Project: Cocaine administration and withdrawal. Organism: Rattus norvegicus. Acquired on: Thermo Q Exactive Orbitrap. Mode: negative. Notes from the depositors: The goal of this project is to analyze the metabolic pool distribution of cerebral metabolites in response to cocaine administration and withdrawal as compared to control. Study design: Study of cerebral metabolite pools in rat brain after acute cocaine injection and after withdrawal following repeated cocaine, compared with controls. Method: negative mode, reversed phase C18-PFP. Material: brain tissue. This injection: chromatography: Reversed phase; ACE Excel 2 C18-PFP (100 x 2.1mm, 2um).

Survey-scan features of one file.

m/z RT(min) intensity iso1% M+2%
909.9 5.53 7.6e3 - -
607.3 5.53 7.2e3 - -
418.7 5.53 6.3e3 - -
726.5 5.53 5.9e3 - -
603.5 5.54 3.5e4 - -
659.2 5.54 3.4e4 - -
398.6 5.54 3.3e4 - -
793.1 5.54 1.7e4 - -
171.1 5.54 1.6e4 - -
533.0 5.54 1.6e4 - -
676.9 5.54 1.4e4 - -
823.2 5.54 1.4e4 - -
731.6 5.54 1.3e4 63 -
314.6 5.54 1.3e4 - -
644.8 5.54 1.3e4 - -
460.4 5.54 1.0e4 - -
406.7 5.54 9.6e3 - -
521.8 5.54 8.2e3 - -
859.3 5.54 7.5e3 - -
495.5 5.54 5.8e3 - -
926.2 5.54 2.6e4 - -
372.3 5.54 2.3e4 - -
871.5 5.54 2.1e4 66 -
869.4 5.54 2.0e4 - -
788.5 5.54 1.8e4 - -
902.7 5.54 1.5e4 - -
917.7 5.54 1.5e4 - -
838.6 5.54 1.3e4 - -
879.2 5.54 1.3e4 - -
935.8 5.54 1.2e4 - -
595.3 5.54 9.1e3 - -
882.6 5.54 9.0e3 - -
933.6 5.54 8.9e3 - -
702.9 5.54 8.7e3 - -
734.5 5.54 8.5e3 - -
374.4 5.54 7.8e3 - -
676.5 5.54 7.3e3 - -
694.4 5.54 6.9e3 - -
819.2 5.54 6.6e3 - -
768.3 5.54 6.5e3 - -
